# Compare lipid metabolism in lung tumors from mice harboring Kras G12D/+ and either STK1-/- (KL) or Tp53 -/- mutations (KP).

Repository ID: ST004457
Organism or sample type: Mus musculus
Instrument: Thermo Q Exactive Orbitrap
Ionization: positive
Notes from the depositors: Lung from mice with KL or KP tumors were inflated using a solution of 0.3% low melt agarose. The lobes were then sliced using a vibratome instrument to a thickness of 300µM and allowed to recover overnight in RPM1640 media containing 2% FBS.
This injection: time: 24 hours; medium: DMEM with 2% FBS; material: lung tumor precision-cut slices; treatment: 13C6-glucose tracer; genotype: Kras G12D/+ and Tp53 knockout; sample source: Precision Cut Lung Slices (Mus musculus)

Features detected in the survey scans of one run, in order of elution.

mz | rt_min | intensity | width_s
1004.864 | 16.60 | 7.7e5 | 23
1478.000 | 16.60 | 6.9e5 | 12
860.797 | 16.61 | 5.6e6 | 21
911.826 | 16.61 | 4.5e6 | 37
977.818 | 16.61 | 2.2e6 | 16
841.765 | 16.61 | 2.1e6 | 23
920.720 | 16.61 | 1.2e6 | 18
1456.017 | 16.61 | 1.1e6 | 9
891.778 | 16.61 | 1.0e6 | 29
943.815 | 16.61 | 1.0e6 | 19
871.747 | 16.61 | 7.1e5 | 28
1128.316 | 16.62 | 2.6e6 | 6
603.535 | 16.62 | 1.2e6 | 12
915.774 | 16.62 | 1.3e6 | 18
976.812 | 16.64 | 6.0e6 | 17
546.524 | 16.65 | 3.5e6 | 7
529.498 | 16.66 | 3.2e6 | 7
842.767 | 16.67 | 1.4e6 | 22
980.765 | 16.67 | 8.8e5 | 20
906.839 | 16.68 | 2.6e6 | 27
913.761 | 16.68 | 1.8e6 | 25
900.743 | 16.68 | 9.4e5 | 15
809.490 | 16.70 | 1.8e6 | 7
922.766 | 16.70 | 9.8e5 | 26
910.819 | 16.71 | 6.8e6 | 27
973.724 | 16.71 | 4.1e6 | 20
864.801 | 16.71 | 3.2e6 | 22
863.747 | 16.71 | 2.5e6 | 22
909.849 | 16.71 | 2.4e6 | 26
538.527 | 16.71 | 1.3e6 | 23
713.639 | 16.71 | 1.2e6 | 11
989.698 | 16.71 | 1.0e6 | 14
763.655 | 16.71 | 9.1e5 | 10
628.623 | 16.71 | 9.1e5 | 7
914.763 | 16.72 | 1.4e6 | 24
593.586 | 16.72 | 9.8e5 | 7
907.773 | 16.72 | 9.6e5 | 14
892.783 | 16.72 | 8.4e5 | 26
611.597 | 16.72 | 7.1e5 | 8
888.802 | 16.72 | 6.5e5 | 15
751.635 | 16.75 | 6.5e5 | 16
748.687 | 16.76 | 1.7e6 | 16
956.797 | 16.76 | 1.3e6 | 16
864.695 | 16.77 | 2.1e6 | 12
661.614 | 16.77 | 7.2e5 | 10
784.643 | 16.77 | 6.5e5 | 9
954.790 | 16.78 | 5.1e6 | 18
885.671 | 16.78 | 6.7e5 | 11
787.654 | 16.79 | 1.7e6 | 8
863.691 | 16.80 | 3.1e6 | 13
696.649 | 16.80 | 7.0e5 | 18
747.684 | 16.81 | 5.6e6 | 20
955.793 | 16.81 | 3.7e6 | 16
912.800 | 16.81 | 1.7e6 | 35
915.814 | 16.81 | 7.8e5 | 22
930.755 | 16.82 | 2.1e6 | 15
914.814 | 16.82 | 8.2e5 | 23
841.801 | 16.82 | 4.3e6 | 17
957.800 | 16.83 | 8.3e5 | 13
710.629 | 16.83 | 6.8e5 | 14
683.701 | 16.83 | 6.5e5 | 5
883.784 | 16.84 | 1.3e6 | 40
660.614 | 16.84 | 8.0e5 | 42
627.534 | 16.87 | 9.0e5 | 14
1018.785 | 16.88 | 3.4e6 | 13
881.777 | 16.88 | 3.4e6 | 61
933.830 | 16.88 | 6.7e5 | 6
1497.053 | 16.89 | 1.1e6 | 11
1480.025 | 16.89 | 9.0e5 | 14
572.539 | 16.89 | 7.4e5 | 8
505.497 | 16.89 | 7.4e5 | 7
880.774 | 16.90 | 5.0e6 | 61
830.759 | 16.90 | 3.3e6 | 26
899.709 | 16.90 | 2.7e6 | 25
1502.008 | 16.90 | 7.5e5 | 8
647.573 | 16.91 | 2.0e6 | 23
522.524 | 16.91 | 1.0e6 | 8
1503.011 | 16.93 | 6.7e5 | 12
642.618 | 16.95 | 1.4e6 | 17
675.684 | 16.95 | 6.6e5 | 8
929.817 | 16.97 | 7.1e6 | 49
692.691 | 16.97 | 1.7e6 | 8
890.838 | 16.97 | 1.5e6 | 26
885.821 | 16.98 | 4.3e6 | 24
891.840 | 16.98 | 1.4e6 | 26
918.813 | 16.98 | 1.2e6 | 19
674.680 | 16.99 | 1.3e6 | 8
885.758 | 16.99 | 7.7e5 | 25
1731.537 | 17.01 | 2.1e6 | 16
1736.553 | 17.01 | 1.2e6 | 17
893.849 | 17.01 | 6.3e5 | 21
887.827 | 17.02 | 4.2e6 | 26
577.519 | 17.02 | 3.0e6 | 22
924.712 | 17.02 | 1.8e6 | 13
946.843 | 17.02 | 7.1e5 | 23
860.769 | 17.02 | 6.2e5 | 9
883.753 | 17.03 | 5.6e6 | 27
881.807 | 17.03 | 4.2e6 | 29
896.718 | 17.03 | 3.6e6 | 25
905.799 | 17.03 | 2.5e6 | 21
1737.495 | 17.03 | 1.8e6 | 18
1739.503 | 17.03 | 1.5e6 | 17
888.800 | 17.03 | 9.4e5 | 22
886.824 | 17.03 | 3.0e6 | 27
1737.557 | 17.03 | 8.9e5 | 11
883.813 | 17.04 | 4.0e6 | 27
1732.541 | 17.05 | 2.3e6 | 16
760.644 | 17.05 | 1.6e6 | 9
763.655 | 17.05 | 1.5e6 | 9
576.506 | 17.05 | 1.3e6 | 20
919.817 | 17.05 | 1.3e6 | 27
722.665 | 17.05 | 1.0e6 | 12
601.519 | 17.06 | 3.4e6 | 28
923.709 | 17.06 | 3.1e6 | 16
1002.848 | 17.06 | 1.1e6 | 15
580.529 | 17.06 | 9.8e5 | 19
906.849 | 17.06 | 8.1e5 | 15
573.487 | 17.06 | 6.4e5 | 13
889.834 | 17.07 | 2.7e6 | 28
888.830 | 17.07 | 2.4e6 | 25
916.807 | 17.07 | 2.3e6 | 26
907.806 | 17.07 | 1.7e6 | 23
1736.492 | 17.07 | 1.4e6 | 17
857.761 | 17.07 | 1.3e6 | 17
981.867 | 17.07 | 8.9e5 | 44
895.715 | 17.08 | 5.9e6 | 25
884.819 | 17.08 | 2.7e6 | 24
604.528 | 17.08 | 1.2e6 | 23
578.523 | 17.08 | 1.1e6 | 19
761.648 | 17.08 | 9.0e5 | 8
937.699 | 17.08 | 6.3e5 | 7
882.810 | 17.09 | 2.5e6 | 27
920.819 | 17.09 | 7.0e5 | 20
1738.499 | 17.10 | 1.5e6 | 16
836.770 | 17.11 | 7.1e6 | 21
881.746 | 17.11 | 5.1e6 | 25
840.783 | 17.11 | 3.7e6 | 21
719.652 | 17.12 | 4.3e6 | 20
978.849 | 17.12 | 8.2e5 | 23
907.756 | 17.13 | 2.3e6 | 30
958.861 | 17.13 | 8.3e5 | 26
886.784 | 17.14 | 2.0e6 | 26
889.794 | 17.14 | 1.6e6 | 18
736.645 | 17.14 | 1.4e6 | 11
899.729 | 17.14 | 9.4e5 | 26
979.853 | 17.14 | 8.3e5 | 13
814.674 | 17.14 | 7.9e5 | 8
1653.482 | 17.14 | 7.7e5 | 7
904.832 | 17.14 | 7.1e5 | 8
1651.474 | 17.14 | 7.0e5 | 9
839.780 | 17.15 | 6.7e6 | 21
905.778 | 17.15 | 5.2e6 | 32
835.794 | 17.15 | 3.8e6 | 24
833.742 | 17.15 | 2.6e6 | 28
740.658 | 17.15 | 1.9e6 | 10
917.811 | 17.15 | 1.6e6 | 22
986.852 | 17.15 | 7.4e5 | 5
824.712 | 17.15 | 7.1e5 | 5
891.682 | 17.15 | 6.3e5 | 16
980.863 | 17.16 | 1.5e6 | 49
938.816 | 17.16 | 7.0e5 | 28
909.731 | 17.16 | 7.2e5 | 23
739.654 | 17.17 | 3.7e6 | 12
906.781 | 17.18 | 1.7e6 | 30
720.656 | 17.18 | 1.5e6 | 21
839.747 | 17.18 | 9.1e5 | 6
741.661 | 17.19 | 7.2e5 | 12
1652.479 | 17.19 | 6.5e5 | 12
834.791 | 17.20 | 6.6e6 | 25
818.723 | 17.20 | 4.0e6 | 20
688.602 | 17.20 | 3.1e6 | 13
959.864 | 17.20 | 7.1e5 | 5
800.748 | 17.20 | 6.5e5 | 11
1656.431 | 17.20 | 6.3e5 | 10
841.785 | 17.21 | 1.1e6 | 17
1431.013 | 17.21 | 8.9e5 | 8
1448.041 | 17.21 | 8.5e5 | 12
890.798 | 17.21 | 6.7e5 | 17
549.487 | 17.23 | 1.1e6 | 29
999.740 | 17.23 | 7.0e5 | 25
955.851 | 17.24 | 1.6e6 | 34
836.798 | 17.24 | 1.3e6 | 20
1447.037 | 17.24 | 1.2e6 | 13
561.524 | 17.24 | 7.9e5 | 25
819.726 | 17.25 | 2.5e6 | 19
996.791 | 17.25 | 2.0e6 | 30
910.760 | 17.25 | 9.7e5 | 13
598.576 | 17.26 | 7.9e5 | 8
1430.010 | 17.26 | 7.1e5 | 12
913.795 | 17.27 | 3.1e6 | 20
890.670 | 17.27 | 1.7e6 | 13
957.857 | 17.27 | 1.3e6 | 35
994.785 | 17.28 | 7.3e6 | 28
899.752 | 17.28 | 9.8e5 | 8
882.782 | 17.28 | 9.8e5 | 20
873.764 | 17.29 | 2.5e6 | 42
952.832 | 17.30 | 3.1e6 | 25
889.667 | 17.30 | 2.5e6 | 15
523.472 | 17.30 | 1.4e6 | 25
746.665 | 17.30 | 7.6e5 | 7
